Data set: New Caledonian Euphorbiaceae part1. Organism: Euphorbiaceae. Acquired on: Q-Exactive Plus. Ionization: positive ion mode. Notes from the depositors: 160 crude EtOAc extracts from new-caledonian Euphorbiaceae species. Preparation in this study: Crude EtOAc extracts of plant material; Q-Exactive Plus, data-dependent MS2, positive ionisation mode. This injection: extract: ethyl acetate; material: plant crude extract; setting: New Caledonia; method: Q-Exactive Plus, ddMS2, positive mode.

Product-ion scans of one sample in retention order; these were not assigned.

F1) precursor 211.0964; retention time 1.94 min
105.0699 | 93; 123.0440 | 316; 133.0645 | 123; 133.1012 | 48; 137.0596 | 49; 147.0440 | 48; 150.0673 | 46; 151.0752 | 239; 165.0558 | 30; 165.0910 | 67; 167.0705 | 65; 179.0701 | 1000; 180.0739 | 68; 193.0852 | 73; 211.0968 | 44

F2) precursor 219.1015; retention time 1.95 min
129.0698 | 133; 131.0854 | 257; 134.9561 | 52; 141.0695 | 148; 157.0646 | 175; 158.0727 | 85; 159.0802 | 299; 169.0642 | 163; 170.0722 | 59; 174.0674 | 473; 175.0749 | 132; 186.0673 | 118; 189.0907 | 1000; 190.0940 | 71; 191.1067 | 55; 192.9624 | 62; 201.0908 | 416; 219.1013 | 417

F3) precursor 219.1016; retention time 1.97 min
129.0699 | 161; 131.0855 | 299; 132.0889 | 54; 141.0699 | 205; 157.0647 | 194; 158.0718 | 91; 159.0804 | 273; 160.0835 | 60; 169.0644 | 136; 170.0718 | 75; 174.0675 | 526; 175.0737 | 172; 186.0674 | 128; 189.0909 | 1000; 190.0942 | 237; 201.0909 | 393; 202.0943 | 109; 219.1014 | 371

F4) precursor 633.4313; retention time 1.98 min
54.0105 | 6; 84.0296 | 6; 582.0680 | 7; 633.4307 | 1000

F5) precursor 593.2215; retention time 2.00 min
84.0187 | 57; 89.0602 | 115; 95.0105 | 77; 103.8654 | 57; 112.0134 | 73; 113.0210 | 229; 185.0419 | 333; 193.8394 | 69; 201.0362 | 94; 203.0528 | 326; 218.8659 | 60; 234.0862 | 1000; 235.0928 | 221; 383.1465 | 71; 409.1483 | 87; 442.9158 | 59; 508.1053 | 61; 593.2193 | 331

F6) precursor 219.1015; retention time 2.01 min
129.0699 | 150; 131.0855 | 287; 134.9557 | 93; 141.0697 | 178; 150.9513 | 61; 157.0648 | 181; 158.0721 | 79; 159.0805 | 295; 169.0643 | 145; 174.0674 | 497; 175.0756 | 124; 186.0670 | 159; 189.0908 | 1000; 190.0949 | 81; 191.1064 | 53; 192.9619 | 137; 201.0908 | 407; 219.1015 | 424

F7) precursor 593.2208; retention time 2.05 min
63.8891 | 1000; 79.9318 | 52; 81.9075 | 57; 89.0603 | 62; 203.0527 | 117; 234.0859 | 710; 235.0927 | 106; 593.2231 | 69

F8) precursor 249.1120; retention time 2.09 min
129.0697 | 172; 131.0852 | 300; 143.0857 | 97; 157.0650 | 202; 159.0802 | 720; 161.0960 | 266; 169.0762 | 46; 171.0801 | 169; 173.0596 | 87; 175.0751 | 93; 187.0751 | 544; 189.0909 | 323; 199.0748 | 102; 203.0701 | 51; 204.0779 | 364; 216.0779 | 114; 231.1010 | 184; 249.1117 | 1000

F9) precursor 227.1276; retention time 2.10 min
114.0912 | 114; 151.0759 | 38; 166.0622 | 112; 168.0777 | 85; 178.0985 | 343; 179.1047 | 50; 181.0856 | 1000; 182.0895 | 63; 194.0937 | 227; 209.1171 | 143

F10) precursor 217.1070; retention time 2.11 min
55.0549 | 91; 83.0496 | 200; 83.0860 | 34; 85.0652 | 46; 87.0445 | 47; 89.0237 | 49; 89.0601 | 78; 101.0600 | 141; 111.0442 | 618; 127.0754 | 82; 129.0546 | 91; 155.0701 | 1000; 156.0736 | 56; 157.0108 | 58; 173.0807 | 382; 199.0961 | 36; 217.1068 | 198

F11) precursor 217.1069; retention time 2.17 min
55.0548 | 94; 61.0113 | 64; 83.0495 | 199; 87.0444 | 43; 89.0238 | 58; 89.0600 | 83; 101.0599 | 178; 111.0442 | 648; 127.0753 | 66; 129.0546 | 121; 155.0701 | 1000; 156.0735 | 53; 157.0108 | 428; 173.0807 | 431; 174.9849 | 41; 217.1062 | 265

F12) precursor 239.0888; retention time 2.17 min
61.0114 | 33; 73.0114 | 30; 89.0601 | 125; 109.1331 | 35; 116.0305 | 27; 185.9086 | 36; 215.9194 | 45; 221.1549 | 33; 239.0886 | 1000

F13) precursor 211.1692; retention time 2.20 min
69.0705 | 142; 81.0702 | 141; 83.0495 | 127; 83.0858 | 102; 95.0857 | 271; 107.0856 | 213; 109.0645 | 77; 109.1013 | 1000; 119.0856 | 205; 121.1014 | 146; 123.0805 | 118; 123.1163 | 99; 133.1010 | 196; 135.1167 | 661; 137.0959 | 133; 151.1116 | 59; 151.1484 | 113; 167.0702 | 59

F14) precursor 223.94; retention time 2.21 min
55.9350 | 133; 61.0112 | 45; 62.0191 | 1000; 71.9298 | 169; 72.9376 | 88; 83.0494 | 99; 90.9478 | 39; 93.0700 | 42; 111.0805 | 45; 118.9247 | 99; 121.0646 | 90; 137.9641 | 39; 150.9499 | 40; 155.9746 | 367; 156.9827 | 48; 165.0061 | 188; 177.9559 | 188; 178.9463 | 43

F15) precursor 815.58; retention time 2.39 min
64.0709 | 72; 186.1957 | 6; 284.7650 | 7; 390.3244 | 5; 549.4291 | 5; 570.0516 | 6; 815.5806 | 1000

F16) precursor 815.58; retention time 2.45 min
64.0735 | 100; 64.0769 | 17; 82.9474 | 6; 97.9299 | 8; 106.9280 | 6; 124.9782 | 6; 215.2670 | 7; 245.8254 | 6; 815.5805 | 1000

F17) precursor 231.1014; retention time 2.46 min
131.0491 | 158; 159.0439 | 50; 189.0544 | 1000; 190.0578 | 78; 203.0701 | 71; 231.1013 | 204

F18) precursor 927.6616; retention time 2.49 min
927.6614 | 1000

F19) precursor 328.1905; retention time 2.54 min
114.0915 | 334; 121.0649 | 1000; 122.0681 | 36; 135.0802 | 135; 151.0754 | 147; 159.0803 | 176; 165.0906 | 40; 174.0673 | 56; 189.0909 | 390; 206.1174 | 37; 225.1266 | 33; 228.1598 | 55; 266.1297 | 151; 282.1255 | 77; 285.1481 | 54; 297.1482 | 481; 298.1508 | 45; 328.1901 | 269

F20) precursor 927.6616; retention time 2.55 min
64.4463 | 27; 927.6608 | 1000

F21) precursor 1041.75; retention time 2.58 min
1040.2887 | 6; 1040.7460 | 901; 1041.7483 | 1000

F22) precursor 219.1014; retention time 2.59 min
129.0698 | 147; 131.0854 | 261; 141.0696 | 152; 157.0645 | 190; 158.0724 | 70; 159.0802 | 263; 161.0958 | 39; 169.0644 | 141; 170.0722 | 63; 174.0673 | 461; 175.0748 | 121; 186.0672 | 110; 189.0907 | 1000; 190.0939 | 70; 191.0695 | 44; 191.1062 | 59; 201.0907 | 387; 219.1012 | 375

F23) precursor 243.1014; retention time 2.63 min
57.0704 | 57; 67.0547 | 33; 69.0704 | 98; 129.0697 | 39; 131.0489 | 149; 159.0439 | 278; 173.0595 | 282; 175.0386 | 228; 187.0387 | 227; 189.0544 | 1000; 190.0571 | 68; 201.0543 | 297; 203.0698 | 80; 213.0543 | 42; 228.0774 | 42; 243.1016 | 137

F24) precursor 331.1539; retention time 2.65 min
91.0546 | 155; 119.0491 | 205; 137.0595 | 946; 149.0592 | 165; 151.0752 | 1000; 157.0648 | 198; 163.0750 | 301; 189.0906 | 417; 195.0804 | 297; 221.0603 | 161; 221.0952 | 179; 223.0751 | 187; 225.0911 | 173; 227.1063 | 672; 253.0854 | 307; 253.1220 | 302; 255.1009 | 316; 285.1115 | 161

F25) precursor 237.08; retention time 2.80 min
55.9350 | 595; 159.1161 | 49; 163.0748 | 457; 169.9326 | 332; 175.0751 | 154; 176.0464 | 44; 177.0541 | 45; 183.9116 | 746; 185.9274 | 122; 191.0694 | 414; 201.9229 | 433; 203.9381 | 228; 209.0809 | 120; 213.9222 | 1000; 219.0644 | 319; 219.9324 | 59; 222.0507 | 56; 231.9327 | 70

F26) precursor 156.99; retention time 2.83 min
53.9397 | 101; 72.9375 | 64; 74.9379 | 330; 78.9974 | 148; 88.9528 | 31; 92.9482 | 108; 97.0077 | 291; 106.9920 | 630; 110.0714 | 89; 113.9637 | 64; 114.9655 | 34; 115.9640 | 1000; 125.0023 | 886; 126.9552 | 151; 133.9497 | 71; 133.9743 | 196; 144.9658 | 36

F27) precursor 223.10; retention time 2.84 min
55.9347 | 50; 62.0190 | 724; 71.9298 | 127; 72.9374 | 47; 90.9481 | 44; 93.0703 | 42; 132.9582 | 52; 137.9636 | 59; 155.9744 | 461; 156.9821 | 153; 159.9454 | 66; 163.0751 | 39; 165.0545 | 62; 177.0905 | 336; 177.9557 | 292; 200.9714 | 52; 205.0853 | 1000; 206.0887 | 55

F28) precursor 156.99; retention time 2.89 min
53.9397 | 107; 72.9376 | 58; 74.9380 | 320; 78.9974 | 110; 92.9484 | 118; 97.0078 | 250; 106.9921 | 658; 110.0713 | 81; 113.9638 | 50; 114.9668 | 42; 115.9640 | 1000; 125.0024 | 856; 126.9553 | 150; 133.9500 | 82; 133.9744 | 212; 144.9657 | 40; 151.9603 | 33

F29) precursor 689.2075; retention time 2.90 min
69.9028 | 205; 106.8597 | 222; 114.0913 | 1000; 127.9441 | 221; 130.0338 | 199; 275.1067 | 303; 279.1019 | 272; 293.1162 | 476; 303.1015 | 556; 319.0960 | 248; 321.1111 | 538; 335.1268 | 403; 349.1100 | 261; 353.1366 | 335; 357.1121 | 350; 363.1220 | 277; 375.1230 | 303; 403.1201 | 385

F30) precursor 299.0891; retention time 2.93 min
109.9203 | 46; 110.9887 | 40; 116.9561 | 44; 131.1340 | 52; 152.1904 | 38; 154.9675 | 39; 189.0543 | 739; 231.1001 | 187; 256.0708 | 51; 258.1137 | 93; 299.0890 | 1000

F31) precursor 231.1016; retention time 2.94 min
131.0491 | 160; 159.0440 | 50; 189.0544 | 1000; 190.0576 | 64; 203.0699 | 72; 231.1013 | 113

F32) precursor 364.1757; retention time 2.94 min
64.0627 | 523; 114.0915 | 83; 117.9171 | 34; 126.8307 | 33; 137.0587 | 33; 173.9061 | 41; 189.0544 | 1000; 203.0697 | 46; 231.1010 | 298

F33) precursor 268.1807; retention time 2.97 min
74.0969 | 1000; 175.1230 | 140; 195.0913 | 506; 249.1119 | 39; 268.1794 | 100

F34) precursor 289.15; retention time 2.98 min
94.0653 | 100; 195.0913 | 1000; 196.0948 | 226; 289.1521 | 213

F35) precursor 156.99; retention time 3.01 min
53.9397 | 101; 72.9375 | 50; 74.9380 | 321; 78.9974 | 109; 92.9484 | 107; 97.0079 | 249; 106.9921 | 595; 110.0714 | 83; 113.9637 | 51; 114.9655 | 52; 115.9641 | 1000; 125.0024 | 778; 126.9554 | 153; 133.9499 | 80; 133.9745 | 193; 144.9654 | 51

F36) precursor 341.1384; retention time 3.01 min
114.0913 | 221; 137.0594 | 1000; 175.0750 | 214; 187.0750 | 323; 189.0903 | 222; 211.0741 | 164; 217.0860 | 128; 231.0799 | 163; 239.0696 | 259; 263.1062 | 316; 270.0882 | 336; 271.0954 | 438; 276.0779 | 161; 279.1007 | 171; 283.0956 | 182; 291.1008 | 802; 292.1064 | 146; 308.1037 | 156

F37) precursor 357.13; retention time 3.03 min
55.0184 | 105; 131.0490 | 86; 137.0596 | 1000; 151.0388 | 237; 161.0594 | 140; 165.0544 | 189; 219.0795 | 108; 247.0750 | 172; 261.0927 | 147; 264.0774 | 88; 275.0698 | 112; 277.0853 | 143; 279.1007 | 135; 289.0854 | 223; 290.0931 | 77; 306.0878 | 97; 307.0961 | 243; 321.1102 | 80

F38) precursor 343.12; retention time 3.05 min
114.0914 | 93; 137.0595 | 90; 138.0627 | 48; 271.0926 | 41; 272.0983 | 32; 283.0937 | 1000; 284.0978 | 113; 292.1042 | 44

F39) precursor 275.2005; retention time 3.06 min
55.0548 | 111; 69.0704 | 244; 81.0703 | 264; 91.0544 | 304; 93.0703 | 232; 95.0856 | 222; 105.0701 | 703; 107.0855 | 221; 119.0855 | 556; 131.0854 | 249; 133.1011 | 774; 145.1005 | 121; 147.1167 | 761; 159.1162 | 219; 161.1324 | 244; 208.8823 | 205; 226.8929 | 192; 275.2002 | 1000

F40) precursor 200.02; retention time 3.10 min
55.9349 | 30; 74.0968 | 85; 108.0571 | 336; 128.0023 | 75; 128.9506 | 117; 135.9450 | 49; 143.0256 | 407; 144.0289 | 45; 145.0226 | 116; 146.9611 | 46; 155.0256 | 158; 155.9744 | 29; 157.0226 | 46; 171.0018 | 72; 171.0207 | 47; 183.9920 | 109; 196.9997 | 46; 200.0188 | 1000

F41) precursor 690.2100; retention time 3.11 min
233.0956 | 470; 247.1112 | 481; 265.1219 | 460; 275.1068 | 850; 293.1164 | 695; 303.1029 | 618; 317.1158 | 784; 321.1119 | 1000; 329.1149 | 323; 335.1267 | 540; 353.1382 | 919; 354.1406 | 313; 357.1105 | 303; 371.1495 | 730; 372.1501 | 331; 381.1352 | 488; 399.1403 | 298; 403.1178 | 417

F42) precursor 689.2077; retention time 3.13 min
233.0965 | 375; 247.1120 | 482; 265.1222 | 497; 275.1057 | 734; 293.1168 | 786; 303.1015 | 673; 307.1317 | 240; 317.1165 | 772; 321.1121 | 932; 335.1267 | 502; 353.1376 | 1000; 371.1481 | 977; 375.1237 | 239; 381.1328 | 700; 385.1060 | 260; 399.1442 | 252; 403.1170 | 233; 431.1125 | 254

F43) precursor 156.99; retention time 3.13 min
53.9397 | 94; 72.9376 | 49; 74.9379 | 319; 78.9973 | 103; 92.9483 | 97; 97.0078 | 216; 106.9920 | 513; 110.0713 | 53; 113.9639 | 50; 114.9656 | 41; 115.9640 | 1000; 125.0024 | 745; 126.9553 | 129; 133.9499 | 66; 133.9743 | 185; 144.9659 | 44

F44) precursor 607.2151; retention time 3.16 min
71.8861 | 45; 81.0810 | 35; 89.0598 | 49; 114.0911 | 68; 115.9501 | 35; 276.1289 | 46; 395.1093 | 256; 410.1326 | 1000; 411.1356 | 84; 452.2386 | 41; 607.2151 | 77

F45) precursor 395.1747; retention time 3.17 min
96.0810 | 32; 98.0966 | 1000; 182.1536 | 148; 311.1164 | 526; 312.1189 | 42

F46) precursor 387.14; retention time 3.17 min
83.0855 | 36; 114.0913 | 78; 131.0488 | 90; 137.0594 | 1000; 143.0489 | 35; 151.0386 | 210; 163.0739 | 45; 167.0696 | 106; 181.0490 | 277; 191.0692 | 241

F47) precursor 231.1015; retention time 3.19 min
64.0767 | 42; 131.0490 | 166; 159.0441 | 47; 189.0544 | 1000; 190.0580 | 82; 203.0701 | 72; 231.1012 | 221

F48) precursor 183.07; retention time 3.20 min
64.0205 | 108; 72.9376 | 65; 90.9476 | 36; 96.9378 | 57; 97.9689 | 51; 102.9482 | 100; 113.9638 | 462; 114.9483 | 103; 131.9738 | 107; 132.9584 | 134; 137.9638 | 72; 141.9583 | 60; 151.0387 | 1000; 152.0420 | 40; 155.9745 | 272; 159.9457 | 39; 159.9690 | 37; 177.9562 | 116

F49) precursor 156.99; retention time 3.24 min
53.9397 | 80; 72.9376 | 55; 74.9380 | 285; 78.9974 | 85; 92.9483 | 125; 97.0078 | 221; 106.9921 | 481; 110.0714 | 60; 113.9637 | 62; 114.9663 | 41; 115.9641 | 1000; 125.0024 | 710; 126.9554 | 109; 133.9498 | 60; 133.9745 | 212; 144.9657 | 33

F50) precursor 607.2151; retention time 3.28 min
114.0915 | 90; 175.0371 | 58; 308.3434 | 39; 349.9778 | 47; 395.1101 | 217; 410.1332 | 1000; 411.1337 | 74; 537.6597 | 39; 607.2109 | 140

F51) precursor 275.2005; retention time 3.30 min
55.0548 | 228; 67.0548 | 293; 69.0703 | 230; 79.0546 | 243; 81.0702 | 377; 83.0858 | 211; 91.0545 | 361; 93.0701 | 359; 95.0857 | 298; 105.0700 | 763; 107.0857 | 429; 119.0855 | 737; 131.0855 | 228; 133.1009 | 973; 145.1009 | 296; 147.1165 | 674; 159.1158 | 210; 275.1999 | 1000

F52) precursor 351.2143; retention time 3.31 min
114.0914 | 74; 128.0658 | 51; 180.1380 | 81; 217.1191 | 291; 221.9427 | 59; 277.1772 | 103; 285.1225 | 54; 314.2714 | 68; 319.1873 | 747; 320.1885 | 71; 332.2784 | 54; 351.2138 | 1000

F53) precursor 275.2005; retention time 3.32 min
55.0549 | 232; 67.0547 | 390; 69.0704 | 261; 79.0546 | 295; 81.0703 | 439; 91.0544 | 428; 93.0701 | 348; 95.0858 | 331; 105.0700 | 845; 107.0857 | 366; 119.0855 | 707; 121.1013 | 216; 131.0857 | 228; 133.1010 | 1000; 145.1010 | 321; 147.1166 | 682; 149.0961 | 193; 275.2001 | 827

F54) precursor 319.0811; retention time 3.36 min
188.0831 | 238; 200.0465 | 58; 215.0698 | 268; 228.0413 | 116; 241.0495 | 99; 243.0649 | 932; 244.0683 | 81; 273.0750 | 128; 275.0910 | 1000; 276.0944 | 89; 301.0700 | 190

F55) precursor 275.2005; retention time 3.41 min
55.0548 | 225; 67.0547 | 356; 69.0704 | 263; 79.0546 | 324; 81.0703 | 461; 91.0545 | 436; 93.0703 | 405; 95.0859 | 333; 105.0699 | 854; 107.0857 | 351; 119.0855 | 792; 121.1012 | 257; 131.0857 | 280; 133.1009 | 1000; 145.1010 | 254; 147.1166 | 795; 159.1163 | 302; 275.1997 | 910

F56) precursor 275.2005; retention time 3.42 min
67.0547 | 256; 69.0705 | 248; 79.0546 | 251; 81.0703 | 401; 91.0546 | 341; 93.0701 | 283; 95.0860 | 326; 105.0700 | 650; 107.0857 | 368; 119.0855 | 767; 131.0853 | 243; 133.1011 | 739; 145.1008 | 347; 147.1168 | 736; 159.1166 | 203; 161.1323 | 218; 243.0648 | 196; 275.2001 | 1000

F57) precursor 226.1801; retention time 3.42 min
55.0549 | 253; 57.0704 | 205; 67.0548 | 242; 69.0704 | 293; 81.0703 | 672; 83.0859 | 826; 93.0701 | 265; 95.0858 | 587; 97.0651 | 210; 97.1015 | 474; 107.0857 | 424; 111.0806 | 185; 114.0915 | 177; 121.1011 | 431; 124.1120 | 181; 163.1479 | 558; 180.1744 | 1000; 226.1798 | 333

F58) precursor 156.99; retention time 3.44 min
53.9397 | 72; 72.9377 | 41; 74.9380 | 299; 78.9974 | 88; 92.9484 | 95; 97.0078 | 187; 106.9921 | 411; 110.0715 | 51; 113.9637 | 47; 114.9657 | 38; 115.9641 | 1000; 125.0025 | 587; 126.9554 | 88; 133.9499 | 46; 133.9745 | 208; 144.9661 | 30

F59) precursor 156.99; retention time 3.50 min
53.9397 | 82; 72.9375 | 52; 74.9380 | 319; 78.9974 | 85; 92.9483 | 106; 97.0078 | 188; 106.9920 | 467; 110.0714 | 57; 113.9636 | 60; 114.9661 | 40; 115.9641 | 1000; 125.0024 | 630; 126.9553 | 117; 133.9499 | 53; 133.9744 | 191; 144.9657 | 37

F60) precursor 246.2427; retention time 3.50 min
57.0704 | 15; 65.0110 | 29; 65.0146 | 28; 69.0337 | 8; 70.0655 | 19; 72.9794 | 9; 81.0700 | 10; 88.0760 | 115; 102.0914 | 18; 106.0865 | 102; 185.9639 | 12; 212.8972 | 12; 228.2320 | 90; 246.2423 | 1000

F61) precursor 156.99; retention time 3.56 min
53.9397 | 60; 72.9376 | 51; 74.9380 | 274; 78.9974 | 86; 92.9484 | 103; 97.0078 | 182; 106.9921 | 398; 110.0714 | 47; 113.9638 | 40; 114.9663 | 38; 115.9641 | 1000; 125.0024 | 536; 126.9552 | 85; 133.9499 | 49; 133.9744 | 210

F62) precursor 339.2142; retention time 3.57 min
52.9877 | 34; 67.0544 | 39; 68.0102 | 31; 94.0134 | 27; 113.0595 | 138; 118.9136 | 32; 121.9569 | 33; 135.0437 | 62; 151.0387 | 569; 161.0590 | 61; 163.1117 | 32; 216.0687 | 30; 222.7817 | 34; 339.2137 | 1000

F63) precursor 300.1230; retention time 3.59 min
189.0545 | 1000; 190.0578 | 60; 203.0701 | 61; 231.1013 | 271; 258.1123 | 119; 300.1227 | 291

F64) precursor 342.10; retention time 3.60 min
189.0544 | 1000; 190.0577 | 186; 203.0704 | 61; 231.1013 | 172; 232.1044 | 53; 342.1028 | 74

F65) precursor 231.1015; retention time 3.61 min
131.0491 | 204; 132.0524 | 35; 159.0440 | 55; 161.0596 | 32; 189.0545 | 1000; 190.0578 | 217; 203.0702 | 71

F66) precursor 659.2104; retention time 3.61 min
189.0545 | 199; 231.1015 | 159; 341.0993 | 1000; 342.1007 | 33

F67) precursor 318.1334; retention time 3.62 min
58.0657 | 129; 118.9183 | 32; 173.0594 | 37; 177.0543 | 46; 189.0545 | 1000; 190.0577 | 31; 202.0498 | 419; 215.0702 | 176; 231.1013 | 480; 241.0854 | 249; 258.1122 | 260

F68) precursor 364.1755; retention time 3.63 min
113.0275 | 32; 129.0298 | 30; 189.0543 | 1000; 190.0578 | 43; 203.0703 | 57; 231.1004 | 344

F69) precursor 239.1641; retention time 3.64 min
55.0548 | 25; 83.0858 | 36; 97.1013 | 30; 109.1010 | 32; 137.0957 | 83; 165.0909 | 113; 165.1271 | 27; 177.1271 | 32; 183.1014 | 494; 184.1046 | 29; 195.1374 | 26; 203.1429 | 31; 221.1535 | 113; 239.1638 | 1000

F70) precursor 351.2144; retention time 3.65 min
81.0701 | 56; 114.0906 | 56; 230.1131 | 73; 250.1293 | 62; 319.1871 | 198; 328.9029 | 53; 351.2138 | 1000

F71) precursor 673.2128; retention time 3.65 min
259.1105 | 270; 277.1220 | 228; 305.1179 | 114; 319.1332 | 94; 337.1433 | 97; 355.1543 | 1000; 359.1270 | 126; 373.1068 | 307; 375.1222 | 94; 383.1473 | 252; 387.1217 | 320; 405.1325 | 232; 433.1260 | 239; 437.1592 | 92; 447.1425 | 208; 451.1376 | 236; 465.1526 | 188; 511.1590 | 105

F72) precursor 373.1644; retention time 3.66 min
119.0493 | 70; 129.0695 | 141; 137.0595 | 1000; 151.0752 | 636; 157.0644 | 344; 161.0599 | 132; 161.0961 | 124; 163.0747 | 78; 189.0909 | 534; 193.0636 | 65; 221.0597 | 301; 221.0948 | 252; 225.0900 | 187; 249.0892 | 122; 253.0856 | 264; 253.1220 | 574; 267.1010 | 263; 285.1114 | 354

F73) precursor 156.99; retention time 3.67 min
53.9397 | 71; 72.9375 | 48; 74.9380 | 298; 78.9974 | 87; 92.9484 | 97; 97.0078 | 197; 106.9921 | 484; 110.0714 | 47; 113.9638 | 45; 114.9647 | 31; 115.9641 | 1000; 125.0024 | 592; 126.9553 | 89; 133.9498 | 47; 133.9745 | 192; 144.9658 | 33

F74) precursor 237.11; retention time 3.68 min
55.9350 | 297; 149.0594 | 1000; 163.0383 | 208; 165.0543 | 501; 169.9327 | 149; 173.0957 | 190; 175.0750 | 121; 175.1114 | 250; 177.0543 | 339; 183.0806 | 148; 183.9117 | 324; 191.1063 | 471; 201.0905 | 697; 201.9222 | 201; 203.9384 | 131; 213.9221 | 427; 219.1011 | 587; 237.1108 | 214
